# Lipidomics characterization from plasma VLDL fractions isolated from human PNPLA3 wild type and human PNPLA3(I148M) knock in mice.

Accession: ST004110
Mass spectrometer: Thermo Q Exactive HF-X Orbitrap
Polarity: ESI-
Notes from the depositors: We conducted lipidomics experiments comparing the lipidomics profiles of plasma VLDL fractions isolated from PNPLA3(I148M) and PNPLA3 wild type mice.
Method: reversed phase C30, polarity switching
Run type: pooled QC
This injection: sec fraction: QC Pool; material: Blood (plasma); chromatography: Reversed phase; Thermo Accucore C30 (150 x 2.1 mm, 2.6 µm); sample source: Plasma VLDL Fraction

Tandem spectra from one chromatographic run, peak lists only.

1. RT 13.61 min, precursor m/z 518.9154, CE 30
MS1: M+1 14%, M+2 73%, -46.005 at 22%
No.;m/z;Relative intensity (%)
1;93.9978;86
2;202.9171;100
3;225.0195;88
4;251.8498;93
5;275.8230;94
6;279.1395;95
7;284.8905;85
8;323.1330;90
9;462.9611;99

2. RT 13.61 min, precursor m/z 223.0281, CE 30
No.;m/z;Relative intensity (%)
1;53.9069;2
2;60.9683;1
3;65.9296;2
4;91.1044;2
5;147.1227;2
6;162.8928;4
7;180.9926;2
8;190.8878;2
9;214.1094;1
10;223.0281;100

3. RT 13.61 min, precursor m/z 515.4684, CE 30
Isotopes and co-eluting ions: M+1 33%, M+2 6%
No.;m/z;Relative intensity (%)
1;68.0451;94
2;71.1043;100
3;170.8081;85
4;262.2426;93

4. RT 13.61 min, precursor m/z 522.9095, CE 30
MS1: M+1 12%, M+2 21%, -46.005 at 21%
No.;m/z;Relative intensity (%)
1;52.9663;42
2;59.0128;100
3;74.1066;50
4;87.9932;57
5;203.9508;40
6;363.0194;65
7;363.6645;47
8;442.0640;57
9;453.3240;46
10;485.4252;46
11;485.7692;53
12;493.4963;72

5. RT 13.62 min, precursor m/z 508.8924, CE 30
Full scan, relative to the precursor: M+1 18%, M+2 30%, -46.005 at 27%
No.;m/z;Relative intensity (%)
1;53.0507;12
2;53.9300;12
3;59.0127;100
4;73.0253;12
5;96.1287;16
6;255.2873;14
7;355.1646;14
8;393.7272;15
9;479.4845;51

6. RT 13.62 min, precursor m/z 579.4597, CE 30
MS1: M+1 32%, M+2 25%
No.;m/z;Relative intensity (%)
1;70.9357;95
2;100.8701;86
3;202.9117;95
4;212.1216;100
5;267.1226;100
6;307.0844;98

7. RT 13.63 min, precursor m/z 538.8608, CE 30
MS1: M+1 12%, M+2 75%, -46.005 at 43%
No.;m/z;Relative intensity (%)
1;57.9524;34
2;59.0127;100
3;72.0389;37
4;284.9879;41
5;285.0055;42
6;314.2711;38
7;447.8193;36

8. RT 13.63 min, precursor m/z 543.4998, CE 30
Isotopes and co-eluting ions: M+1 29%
No.;m/z;Relative intensity (%)
1;68.9687;10
2;143.9625;11
3;146.1418;11
4;149.8683;10
5;211.1455;100
6;211.1583;19
7;232.0872;11
8;258.0270;10
9;281.7842;10
10;449.9861;11
11;502.5687;11

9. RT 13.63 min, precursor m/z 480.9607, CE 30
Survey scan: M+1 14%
No.;m/z;Relative intensity (%)
1;59.0127;100
2;115.9969;5
3;118.8533;4
4;157.0568;5
5;279.2048;5
6;293.9534;5
7;310.2520;4
8;313.7301;5
9;337.0844;5
10;340.8552;4
11;353.3893;5
12;403.0592;5
13;409.3109;9
14;451.4513;42

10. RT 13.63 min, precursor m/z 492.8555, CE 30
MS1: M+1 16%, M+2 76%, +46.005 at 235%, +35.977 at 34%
No.;m/z;Relative intensity (%)
1;81.9455;100
2;97.0648;81
3;100.1252;88
4;131.0001;94
5;194.8571;98
6;317.9490;79
7;354.3609;96
8;459.0152;99

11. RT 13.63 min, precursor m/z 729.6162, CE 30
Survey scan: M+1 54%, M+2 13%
No.;m/z;Relative intensity (%)
1;54.1942;17
2;62.2551;16
3;66.2370;15
4;68.6116;16
5;75.8196;15
6;78.4246;16
7;160.5973;15
8;172.3625;16
9;175.7430;19
10;213.5199;100
11;262.5947;18
12;302.6053;25
13;606.7242;19
14;698.2184;17

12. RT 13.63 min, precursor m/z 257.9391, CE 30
No.;m/z;Relative intensity (%)
1;89.0461;2
2;128.0092;14
3;171.9554;2
4;214.0426;2
5;233.0061;2
6;257.9390;100

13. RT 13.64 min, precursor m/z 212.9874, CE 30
No.;m/z;Relative intensity (%)
1;68.9945;4
2;71.0632;4
3;112.9846;11
4;118.9232;32
5;128.0092;100
6;148.0436;4
7;166.9931;5
8;168.9887;34
9;169.0873;4
10;180.8590;5

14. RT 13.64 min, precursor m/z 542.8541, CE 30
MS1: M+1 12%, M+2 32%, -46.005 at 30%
No.;m/z;Relative intensity (%)
1;63.9834;96
2;162.1844;93
3;354.1583;99
4;367.6588;100
5;402.4475;100
6;477.3231;86
7;539.6272;88

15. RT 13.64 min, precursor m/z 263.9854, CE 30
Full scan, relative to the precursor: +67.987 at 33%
No.;m/z;Relative intensity (%)
1;128.0092;100
2;129.1225;8
3;142.9237;8
4;168.2081;8

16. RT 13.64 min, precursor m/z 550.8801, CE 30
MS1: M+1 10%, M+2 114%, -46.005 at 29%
No.;m/z;Relative intensity (%)
1;144.0125;81
2;179.1776;83
3;210.0558;75
4;217.1010;85
5;253.1584;90
6;263.7840;76
7;306.9543;79
8;309.0000;100
9;348.2055;80
10;355.9640;94

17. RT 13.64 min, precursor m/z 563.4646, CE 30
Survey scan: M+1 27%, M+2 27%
No.;m/z;Relative intensity (%)
1;57.0823;83
2;73.0156;79
3;87.8723;74
4;189.9592;80
5;190.0096;97
6;319.6850;100
7;379.7165;87

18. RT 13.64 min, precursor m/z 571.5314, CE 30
No.;m/z;Relative intensity (%)
1;61.9855;51
2;61.9872;100
3;91.0211;63
4;121.1164;58
5;242.7755;56
6;256.0554;52

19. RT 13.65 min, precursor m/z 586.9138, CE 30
No.;m/z;Relative intensity (%)
1;51.0400;73
2;85.8867;71
3;92.0780;94
4;351.2034;94
5;415.0357;95
6;423.4274;100
7;547.6207;87
8;556.0705;86

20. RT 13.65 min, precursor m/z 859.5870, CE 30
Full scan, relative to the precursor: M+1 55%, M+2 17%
No.;m/z;Relative intensity (%)
1;86.0103;7
2;100.9326;72
3;115.9196;97
4;116.9624;7
5;119.9167;7
6;137.9365;8
7;158.9749;100
8;162.1758;10
9;196.2129;8
10;210.7796;61
11;210.7926;34
12;357.8697;9
13;702.7354;8
14;716.2676;9

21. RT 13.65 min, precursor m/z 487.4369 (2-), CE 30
No.;m/z;Relative intensity (%)
1;71.2886;36
2;87.1394;29
3;96.0397;24
4;129.4426;32
5;149.8734;27
6;169.2574;28
7;201.7872;27
8;262.4342;35
9;267.9380;31
10;302.6074;100
11;309.1365;26
12;353.9393;30
13;700.3055;48
14;757.6760;29

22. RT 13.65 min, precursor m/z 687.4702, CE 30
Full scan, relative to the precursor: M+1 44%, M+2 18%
No.;m/z;Relative intensity (%)
1;54.9404;64
2;84.0049;77
3;100.9325;85
4;115.9194;100
5;275.1618;83
6;530.6038;77
7;604.8438;73
8;621.1880;77

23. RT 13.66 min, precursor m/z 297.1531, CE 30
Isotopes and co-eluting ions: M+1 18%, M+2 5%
No.;m/z;Relative intensity (%)
1;91.0863;1
2;125.9015;1
3;149.0087;1
4;172.9473;1
5;194.0369;1
6;210.9750;12
7;210.9871;2
8;210.9941;2
9;218.2767;1
10;232.9256;1
11;281.0156;2
12;297.1529;100

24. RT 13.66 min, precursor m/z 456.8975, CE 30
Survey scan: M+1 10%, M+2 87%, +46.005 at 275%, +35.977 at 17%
No.;m/z;Relative intensity (%)
1;93.0165;100
2;135.0669;49
3;141.1517;48
4;193.9834;62
5;274.7365;56
6;423.4186;57

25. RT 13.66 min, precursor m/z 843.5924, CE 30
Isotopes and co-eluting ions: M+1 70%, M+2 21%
No.;m/z;Relative intensity (%)
1;100.9325;74
2;115.9196;100
3;158.9744;76
4;211.1767;14
5;211.1886;82
6;234.9680;11
7;242.7860;9
8;406.0309;9
9;445.3854;9
10;509.9097;10
11;579.5386;8
12;680.3468;9
13;754.6606;9
14;840.2404;10

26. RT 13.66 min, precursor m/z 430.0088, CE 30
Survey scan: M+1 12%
No.;m/z;Relative intensity (%)
1;77.0723;10
2;118.1410;13
3;128.0092;100
4;162.1664;11
5;184.1186;12
6;211.1778;11
7;247.7575;14
8;337.7067;14

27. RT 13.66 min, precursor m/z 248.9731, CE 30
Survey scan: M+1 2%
No.;m/z;Relative intensity (%)
1;248.9423;1
2;248.9731;100
3;248.9968;1
4;249.0028;1
5;249.0450;1

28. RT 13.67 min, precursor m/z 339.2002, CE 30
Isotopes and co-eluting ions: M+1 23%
No.;m/z;Relative intensity (%)
1;73.0636;3
2;77.0123;3
3;99.0886;3
4;162.1800;3
5;210.2437;46
6;219.0003;3
7;219.0908;3
8;273.8541;3
9;291.0890;3
10;327.4007;3
11;339.1998;100

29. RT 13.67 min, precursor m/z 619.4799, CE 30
No.;m/z;Relative intensity (%)
1;50.0486;7
2;51.9157;7
3;74.0294;7
4;83.9077;6
5;90.0079;8
6;115.9197;11
7;210.7935;100
8;281.0927;7
9;380.9985;7

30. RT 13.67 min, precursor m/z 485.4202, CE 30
No.;m/z;Relative intensity (%)
1;61.9873;17
2;81.0742;20
3;90.8931;18
4;93.0167;50
5;139.0230;19
6;150.9328;19
7;164.9640;18
8;210.7873;24
9;273.9432;19
10;345.9486;19
11;485.4164;100

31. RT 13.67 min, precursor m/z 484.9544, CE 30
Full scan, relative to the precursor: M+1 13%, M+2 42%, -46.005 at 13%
No.;m/z;Relative intensity (%)
1;93.0166;24
2;106.1039;8
3;162.0615;9
4;201.0762;8
5;210.8046;100
6;210.8184;14
7;328.8130;10
8;338.4095;8
9;357.2504;11
10;471.2248;10

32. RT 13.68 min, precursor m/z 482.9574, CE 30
No.;m/z;Relative intensity (%)
1;50.0665;25
2;54.0015;21
3;58.8879;22
4;59.0127;100
5;72.9921;29
6;90.8585;24
7;120.0981;22
8;214.2673;24
9;387.8279;24

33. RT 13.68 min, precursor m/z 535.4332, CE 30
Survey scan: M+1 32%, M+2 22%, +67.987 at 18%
No.;m/z;Relative intensity (%)
1;61.9872;100
2;165.8179;62
3;184.0219;59
4;256.1109;67
5;285.8545;77
6;398.3071;61

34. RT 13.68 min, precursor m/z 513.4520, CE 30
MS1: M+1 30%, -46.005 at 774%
No.;m/z;Relative intensity (%)
1;93.0167;34
2;251.1145;26
3;320.9124;24
4;513.4498;100

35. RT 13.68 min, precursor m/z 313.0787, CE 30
No.;m/z;Relative intensity (%)
1;84.0834;6
2;91.0210;100
3;99.9114;6
4;127.0954;6
5;128.1436;6
6;180.1152;7

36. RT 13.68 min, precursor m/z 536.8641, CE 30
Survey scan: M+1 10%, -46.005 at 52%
No.;m/z;Relative intensity (%)
1;58.8998;48
2;59.0127;100
3;79.0288;49
4;84.0996;49
5;211.0794;48
6;298.9113;48
7;355.9387;48
8;507.5096;52

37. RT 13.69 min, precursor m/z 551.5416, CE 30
No.;m/z;Relative intensity (%)
1;59.0128;100
2;69.0887;32
3;73.8749;34
4;128.0632;32
5;315.9529;35
6;521.5271;42
7;551.5410;93

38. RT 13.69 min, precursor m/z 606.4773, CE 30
No.;m/z;Relative intensity (%)
1;61.9872;100
2;79.0193;68
3;87.1087;71
4;95.0038;71
5;162.1691;93
6;232.0407;86
7;262.2585;75
8;293.9573;85
9;416.8844;81
10;527.3361;83
11;544.3372;92

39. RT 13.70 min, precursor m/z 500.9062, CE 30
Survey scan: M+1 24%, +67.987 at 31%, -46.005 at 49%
No.;m/z;Relative intensity (%)
1;70.0232;53
2;93.0167;100
3;110.9574;57
4;162.1774;62
5;175.0491;59
6;364.3030;62
7;447.6930;63

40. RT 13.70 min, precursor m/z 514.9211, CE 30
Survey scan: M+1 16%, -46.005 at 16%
No.;m/z;Relative intensity (%)
1;78.0489;8
2;83.0772;7
3;140.0056;7
4;157.0844;7
5;210.7621;100
6;210.7735;14
7;252.7575;8
8;456.4217;8

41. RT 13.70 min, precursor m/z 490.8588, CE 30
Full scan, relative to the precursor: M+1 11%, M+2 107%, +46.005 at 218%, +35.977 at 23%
No.;m/z;Relative intensity (%)
1;56.9602;79
2;134.8700;100
3;196.0673;69
4;210.2420;79
5;480.4589;99

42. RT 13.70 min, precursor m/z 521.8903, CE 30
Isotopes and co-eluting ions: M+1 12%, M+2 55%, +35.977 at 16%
No.;m/z;Relative intensity (%)
1;61.9873;32
2;174.9955;9
3;210.9551;100
4;269.0134;8
5;289.9735;8
6;339.2401;9
7;350.0196;8
8;377.8443;8
9;381.3057;10
10;413.5061;7
11;421.9484;8
12;449.0009;9
13;452.9978;8
14;465.1016;8

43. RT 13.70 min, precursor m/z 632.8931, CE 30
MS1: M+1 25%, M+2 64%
No.;m/z;Relative intensity (%)
1;61.9906;6
2;100.9326;9
3;115.9199;7
4;210.2118;20
5;210.2239;100
6;251.2300;7
7;302.1624;8
8;354.3726;6
9;403.8254;6
10;419.8248;6
11;492.6835;6
12;550.6131;6
13;570.4552;6
14;622.1775;8

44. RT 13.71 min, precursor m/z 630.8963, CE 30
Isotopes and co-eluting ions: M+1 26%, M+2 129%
No.;m/z;Relative intensity (%)
1;100.9325;86
2;115.9196;100
3;158.9750;34
4;188.1879;30
5;257.0814;31
6;372.0636;34
7;474.9364;28
8;484.1582;38
9;543.9196;30
10;571.1211;35

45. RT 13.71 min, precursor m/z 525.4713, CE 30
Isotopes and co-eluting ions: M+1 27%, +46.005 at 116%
No.;m/z;Relative intensity (%)
1;91.0210;53
2;92.0753;13
3;162.1609;12
4;193.1370;11
5;210.8716;100
6;210.8848;53
7;235.9563;15
8;244.7369;12
9;246.8678;11
10;261.0589;12
11;308.8486;12
12;480.4868;14
13;509.4398;58

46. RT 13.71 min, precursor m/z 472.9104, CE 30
No.;m/z;Relative intensity (%)
1;72.9879;85
2;200.7600;75
3;243.1533;100
4;243.2681;84
5;244.0255;87
6;435.8639;87

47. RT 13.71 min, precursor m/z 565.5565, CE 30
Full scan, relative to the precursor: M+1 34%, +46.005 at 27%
No.;m/z;Relative intensity (%)
1;59.0128;100
2;71.0875;37
3;91.0211;49
4;535.5458;49
5;540.8036;43
6;565.5552;74

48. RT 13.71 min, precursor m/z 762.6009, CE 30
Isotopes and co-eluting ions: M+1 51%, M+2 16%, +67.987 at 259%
No.;m/z;Relative intensity (%)
1;55.0205;3
2;61.9873;100
3;80.1065;3
4;80.9018;3
5;88.0583;3
6;135.9107;4
7;155.0246;4
8;196.0059;4
9;255.2337;6
10;257.7745;4
11;289.3194;4
12;721.9992;4

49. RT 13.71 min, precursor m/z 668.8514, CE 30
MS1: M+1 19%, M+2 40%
No.;m/z;Relative intensity (%)
1;54.9124;24
2;83.0017;22
3;100.9325;45
4;110.8723;25
5;115.9197;100
6;126.9485;27
7;158.9745;45
8;162.0260;25
9;293.2448;28
10;365.2257;30
11;564.9954;31

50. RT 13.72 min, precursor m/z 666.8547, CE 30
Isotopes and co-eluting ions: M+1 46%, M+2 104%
No.;m/z;Relative intensity (%)
1;50.9784;20
2;57.8969;24
3;72.0068;20
4;77.8857;22
5;86.1018;24
6;100.9327;67
7;104.9285;23
8;107.8659;20
9;115.9196;100
10;134.1522;21
11;149.9299;22
12;158.9747;69
13;265.7197;22

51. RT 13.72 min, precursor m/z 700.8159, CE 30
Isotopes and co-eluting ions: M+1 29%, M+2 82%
No.;m/z;Relative intensity (%)
1;57.9841;32
2;78.8863;33
3;99.8778;39
4;100.9324;40
5;115.9196;100
6;135.9304;37
7;155.1584;40
8;158.9749;67
9;352.9391;46
10;355.6576;48
11;518.3322;40
12;675.3157;39

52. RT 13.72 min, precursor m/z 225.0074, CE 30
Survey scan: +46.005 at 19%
No.;m/z;Relative intensity (%)
1;109.9073;3
2;117.9948;3
3;181.1599;3
4;208.9760;20
5;225.0072;100

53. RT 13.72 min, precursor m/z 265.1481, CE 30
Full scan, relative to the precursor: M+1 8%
No.;m/z;Relative intensity (%)
1;73.6711;4
2;80.3231;4
3;96.9590;15
4;97.3408;4
5;118.6773;4
6;146.0591;4
7;150.6706;4
8;265.1480;100

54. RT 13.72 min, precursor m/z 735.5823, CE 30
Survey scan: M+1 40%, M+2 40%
No.;m/z;Relative intensity (%)
1;78.0460;78
2;85.9581;86
3;102.0294;96
4;157.8661;100
5;162.0847;95
6;184.8930;100
7;212.2551;85
8;225.9209;86
9;240.8060;86
10;270.0770;100

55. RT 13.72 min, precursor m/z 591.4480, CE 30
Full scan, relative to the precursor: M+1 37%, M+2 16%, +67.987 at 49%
No.;m/z;Relative intensity (%)
1;53.9797;88
2;64.8923;75
3;197.0421;78
4;221.8793;99
5;384.0837;87
6;395.6603;100
7;453.6857;86

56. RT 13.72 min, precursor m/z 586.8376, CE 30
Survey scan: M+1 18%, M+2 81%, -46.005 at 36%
No.;m/z;Relative intensity (%)
1;72.9622;73
2;90.9317;73
3;145.0592;86
4;228.8575;100
5;310.7751;82
6;389.4546;88
7;428.0176;85
8;431.3333;78
9;523.6135;84

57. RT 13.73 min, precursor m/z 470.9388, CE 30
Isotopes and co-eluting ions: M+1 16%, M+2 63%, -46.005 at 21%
No.;m/z;Relative intensity (%)
1;67.9868;8
2;90.8922;8
3;93.0169;10
4;166.0476;8
5;210.8984;100
6;321.1165;8
7;379.3575;17
8;432.4937;9

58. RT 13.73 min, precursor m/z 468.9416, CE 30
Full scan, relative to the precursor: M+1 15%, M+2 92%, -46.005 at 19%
No.;m/z;Relative intensity (%)
1;52.9428;8
2;59.0129;14
3;150.1102;10
4;172.0214;8
5;210.9095;100
6;210.9223;16
7;221.8156;10
8;270.2504;10
9;326.2424;10
10;388.4244;10
11;424.4241;12

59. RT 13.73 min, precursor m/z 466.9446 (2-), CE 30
No.;m/z;Relative intensity (%)
1;87.0440;14
2;146.7194;8
3;147.7211;7
4;154.2340;7
5;174.4408;8
6;194.5246;8
7;210.6705;16
8;210.6822;80
9;302.6048;22
10;368.0788;8
11;423.4210;100
12;437.4367;53
13;464.2629;7
14;888.8934;8

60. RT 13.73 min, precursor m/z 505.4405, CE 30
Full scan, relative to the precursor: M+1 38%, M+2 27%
No.;m/z;Relative intensity (%)
1;78.9698;82
2;192.0247;100
3;325.3991;89
4;360.0907;95
5;387.8539;86

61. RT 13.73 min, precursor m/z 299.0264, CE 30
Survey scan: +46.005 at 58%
No.;m/z;Relative intensity (%)
1;58.0786;10
2;59.0128;13
3;282.9951;77
4;299.0262;100

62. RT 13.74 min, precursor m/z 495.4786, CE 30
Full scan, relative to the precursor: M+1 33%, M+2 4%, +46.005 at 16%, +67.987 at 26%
No.;m/z;Relative intensity (%)
1;59.0128;100
2;87.0441;16
3;163.9500;12
4;230.2776;10
5;279.9197;10
6;304.9921;9
7;333.7488;9
8;381.2464;14
9;423.4216;9
10;451.4509;41
11;465.4683;41
12;495.4781;97

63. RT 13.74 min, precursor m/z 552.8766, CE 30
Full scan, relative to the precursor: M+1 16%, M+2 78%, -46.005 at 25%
No.;m/z;Relative intensity (%)
1;59.0127;100
2;91.0211;70
3;206.9460;54
4;299.0250;49
5;312.6713;48
6;398.9994;47

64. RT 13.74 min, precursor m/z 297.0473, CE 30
No.;m/z;Relative intensity (%)
1;125.1452;15
2;130.0578;13
3;139.0494;13
4;142.1665;11
5;147.9856;11
6;148.9131;13
7;166.9896;11
8;197.9446;14
9;225.2100;13
10;264.9855;21
11;281.0153;21
12;297.0475;100

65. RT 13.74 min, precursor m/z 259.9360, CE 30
No.;m/z;Relative intensity (%)
1;56.0846;5
2;57.0521;5
3;100.9771;5
4;157.1003;5
5;184.1562;5
6;259.9361;100

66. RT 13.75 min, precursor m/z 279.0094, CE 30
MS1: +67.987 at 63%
No.;m/z;Relative intensity (%)
1;52.0008;4
2;70.0280;4
3;128.0092;100
4;143.9872;5
5;159.9489;4
6;225.1829;5
7;232.9241;14

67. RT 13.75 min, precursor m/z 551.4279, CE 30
No.;m/z;Relative intensity (%)
1;59.0128;47
2;112.9591;20
3;133.1072;18
4;139.0545;19
5;141.1708;17
6;146.0718;17
7;190.8424;19
8;214.8727;100
9;231.8462;17
10;232.7525;18
11;344.3169;18
12;447.3667;20
13;507.5171;25

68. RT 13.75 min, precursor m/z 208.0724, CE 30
No.;m/z;Relative intensity (%)
1;52.0304;5
2;166.0614;100
3;176.0231;6
4;180.9651;7
5;208.0723;15

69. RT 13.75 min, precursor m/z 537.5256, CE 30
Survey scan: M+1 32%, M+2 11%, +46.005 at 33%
No.;m/z;Relative intensity (%)
1;57.9516;15
2;59.0127;82
3;91.0210;24
4;116.8478;14
5;212.9214;100
6;221.2828;16
7;274.8689;13
8;458.2001;15
9;494.1312;16
10;507.5148;31
11;537.5251;54

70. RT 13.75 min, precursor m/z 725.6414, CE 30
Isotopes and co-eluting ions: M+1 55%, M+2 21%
No.;m/z;Relative intensity (%)
1;110.9971;87
2;139.8654;85
3;147.0007;84
4;199.1130;86
5;439.0628;100
6;611.9490;100

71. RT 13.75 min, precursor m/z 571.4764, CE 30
No.;m/z;Relative intensity (%)
1;58.9044;78
2;61.9872;80
3;62.0887;94
4;92.8907;84
5;100.0085;90
6;108.8528;76
7;260.0468;90
8;419.1224;97
9;460.5153;100

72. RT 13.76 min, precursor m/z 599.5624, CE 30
No.;m/z;Relative intensity (%)
1;92.0498;92
2;93.0346;76
3;95.8741;75
4;104.0415;100
5;104.8864;76
6;178.1081;83
7;187.1637;84
8;194.0676;77
9;557.3815;81

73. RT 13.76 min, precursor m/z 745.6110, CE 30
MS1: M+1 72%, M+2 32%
No.;m/z;Relative intensity (%)
1;61.9874;15
2;66.9784;13
3;118.9270;13
4;162.1551;13
5;210.8541;16
6;210.8625;54
7;210.8752;100
8;287.0965;13
9;324.6836;14
10;640.7324;13

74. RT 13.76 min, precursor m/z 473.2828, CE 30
No.;m/z;Relative intensity (%)
1;78.9324;5
2;222.9156;5
3;269.1986;4
4;287.3061;4
5;411.8159;4
6;465.0224;5
7;473.2826;100

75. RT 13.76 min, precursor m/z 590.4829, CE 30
No.;m/z;Relative intensity (%)
1;56.9511;72
2;61.9873;100
3;63.0051;81
4;92.0628;73
5;329.2580;98

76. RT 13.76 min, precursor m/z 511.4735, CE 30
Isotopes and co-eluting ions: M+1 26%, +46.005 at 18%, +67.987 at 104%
No.;m/z;Relative intensity (%)
1;52.0653;15
2;59.0126;16
3;91.0209;33
4;130.8918;15
5;210.9709;14
6;375.4270;16
7;375.8611;16
8;424.8719;15
9;476.4885;18
10;495.4246;37
11;511.4721;100

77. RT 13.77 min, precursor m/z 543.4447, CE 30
No.;m/z;Relative intensity (%)
1;50.6739;22
2;70.5888;18
3;84.7750;21
4;91.3075;22
5;114.4038;21
6;131.5183;19
7;161.5517;21
8;162.1536;23
9;168.0625;23
10;200.4780;22
11;204.3831;20
12;302.4262;23
13;302.5942;100
14;325.4502;22

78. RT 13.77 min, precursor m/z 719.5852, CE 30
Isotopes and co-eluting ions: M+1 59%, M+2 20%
No.;m/z;Relative intensity (%)
1;61.9873;100
2;160.1655;47
3;311.7252;60
4;323.7968;58
5;379.1262;49
6;393.6548;53
7;684.7665;58
8;711.0577;59

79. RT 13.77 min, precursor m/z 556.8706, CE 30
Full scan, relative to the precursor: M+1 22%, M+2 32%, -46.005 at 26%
No.;m/z;Relative intensity (%)
1;93.0166;100
2;103.9944;51
3;106.0165;48
4;246.9595;51
5;354.9019;61
6;387.8908;57
7;509.2354;60

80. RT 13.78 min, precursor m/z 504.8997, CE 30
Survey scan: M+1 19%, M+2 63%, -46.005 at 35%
No.;m/z;Relative intensity (%)
1;72.9785;73
2;95.8720;85
3;170.1255;87
4;244.7349;79
5;303.2466;100
6;381.2675;98

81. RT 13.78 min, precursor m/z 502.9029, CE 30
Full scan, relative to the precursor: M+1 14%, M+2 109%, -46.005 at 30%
No.;m/z;Relative intensity (%)
1;92.9628;76
2;110.8930;89
3;116.0379;94
4;127.0124;83
5;200.8024;79
6;208.8633;94
7;338.1154;89
8;474.0341;100

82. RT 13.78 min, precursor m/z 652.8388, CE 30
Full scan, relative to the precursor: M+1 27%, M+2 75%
No.;m/z;Relative intensity (%)
1;57.9604;20
2;59.0707;22
3;61.9872;30
4;100.9326;82
5;112.9848;28
6;115.9198;100
7;158.9747;46
8;167.1407;23
9;191.0773;22
10;283.3071;23

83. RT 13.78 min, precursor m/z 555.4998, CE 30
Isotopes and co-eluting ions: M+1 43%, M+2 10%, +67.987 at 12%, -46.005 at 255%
No.;m/z;Relative intensity (%)
1;75.0774;12
2;80.9553;11
3;93.0166;65
4;103.0684;14
5;110.8471;12
6;268.3214;12
7;287.8454;12
8;458.7498;13
9;478.8383;14
10;555.4978;100

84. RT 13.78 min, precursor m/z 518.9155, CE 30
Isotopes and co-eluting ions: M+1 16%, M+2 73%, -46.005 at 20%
No.;m/z;Relative intensity (%)
1;271.1083;87
2;330.2751;92
3;334.2672;85
4;336.3651;94
5;491.9905;100

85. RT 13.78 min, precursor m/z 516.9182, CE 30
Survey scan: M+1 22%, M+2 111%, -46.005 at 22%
No.;m/z;Relative intensity (%)
1;53.9642;71
2;121.8606;76
3;207.8838;76
4;209.2524;100
5;356.3935;83
6;482.1564;79
7;495.8082;78
8;507.3615;77
9;508.9720;78

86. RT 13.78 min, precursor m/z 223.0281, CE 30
No.;m/z;Relative intensity (%)
1;74.0428;2
2;123.1611;2
3;146.8980;4
4;162.8926;4
5;174.1186;2
6;192.9366;2
7;223.0280;100

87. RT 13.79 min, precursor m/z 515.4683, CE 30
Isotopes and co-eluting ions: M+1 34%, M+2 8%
No.;m/z;Relative intensity (%)
1;52.9171;18
2;56.0619;19
3;107.1231;20
4;113.0533;15
5;134.1430;17
6;212.8293;100
7;239.0695;22
8;274.7214;19
9;373.8342;23
10;441.7226;22
11;449.4727;20

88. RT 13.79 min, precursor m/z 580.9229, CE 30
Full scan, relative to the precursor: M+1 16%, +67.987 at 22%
No.;m/z;Relative intensity (%)
1;57.4223;25
2;76.0804;27
3;267.0166;28
4;302.5923;100
5;335.8732;27
6;474.6474;28

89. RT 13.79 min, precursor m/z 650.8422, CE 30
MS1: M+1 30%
No.;m/z;Relative intensity (%)
1;53.9480;5
2;61.9875;8
3;68.0094;6
4;96.1045;6
5;100.9325;15
6;115.9197;19
7;117.9827;7
8;158.9746;12
9;210.2446;15
10;210.2554;100
11;232.8648;6
12;236.9218;6
13;243.9783;6
14;371.9312;6

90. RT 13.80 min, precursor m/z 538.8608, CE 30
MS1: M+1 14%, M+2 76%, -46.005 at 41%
No.;m/z;Relative intensity (%)
1;59.0128;100
2;91.0211;45
3;96.9402;41
4;134.0241;46
5;138.0340;45
6;222.2058;44
7;266.0894;37
8;336.3057;43
9;358.2578;43
10;368.7166;42
11;381.0178;46
12;383.1750;56
13;399.2488;44
14;464.8211;50

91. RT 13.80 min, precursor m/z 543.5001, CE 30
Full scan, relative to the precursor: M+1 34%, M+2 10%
No.;m/z;Relative intensity (%)
1;53.9780;11
2;55.9842;11
3;210.9027;50
4;210.9152;100
5;268.0846;11
6;279.0026;11
7;397.9616;12
